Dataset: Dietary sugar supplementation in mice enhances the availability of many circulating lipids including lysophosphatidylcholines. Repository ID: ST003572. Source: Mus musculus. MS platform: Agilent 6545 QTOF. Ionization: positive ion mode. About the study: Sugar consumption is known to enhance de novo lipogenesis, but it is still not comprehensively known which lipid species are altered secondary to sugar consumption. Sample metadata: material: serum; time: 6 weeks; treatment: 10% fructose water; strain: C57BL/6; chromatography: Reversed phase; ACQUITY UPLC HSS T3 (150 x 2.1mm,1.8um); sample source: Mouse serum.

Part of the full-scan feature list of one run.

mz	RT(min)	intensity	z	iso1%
923.8	23.96	6.0e2	-	-
478.4	23.96	3.8e2	-	-
880.8	23.97	1.5e3	-	-
216.2	23.97	4.2e2	-	-
967.7	23.97	2.8e2	-	-
940.7	23.98	4.5e2	-	-
897.7	23.99	1.1e3	1	66
551.5	23.99	5.3e2	-	-
939.7	23.99	3.4e2	-	-
918.8	23.99	8.3e2	1	51
931.8	23.99	6.3e2	-	-
151.1	24.01	8.7e2	-	-
239.2	24.01	2.6e2	-	-
917.8	24.02	7.3e2	-	-
283.3	24.02	6.3e2	-	-
190.2	24.03	3.3e2	-	-
271.2	24.04	5.3e2	-	-
756.7	24.04	4.2e2	-	-
976.9	24.04	4.2e2	-	-
663.5	24.04	3.4e2	-	-
193.2	24.05	1.6e3	1	21
261.3	24.05	1.2e3	-	-
179.2	24.05	1.2e3	-	-
151.1	24.05	1.2e3	-	-
207.2	24.05	1.0e3	-	-
784.7	24.05	7.7e2	1	56
187.1	24.05	7.0e2	-	-
150.1	24.05	6.8e2	-	-
255.2	24.05	6.4e2	-	-
1065.9	24.05	6.2e2	1	84
327.3	24.05	5.4e2	-	-
1498.4	24.05	4.0e2	1	139
241.2	24.05	3.5e2	-	-
678.5	24.05	2.9e2	-	-
165.2	24.06	1.7e3	-	-
329.2	24.06	1.2e3	1	25
313.3	24.06	9.4e2	-	-
230.2	24.06	5.6e2	-	-
770.7	24.06	5.3e2	1	51
173.1	24.06	5.0e2	-	-
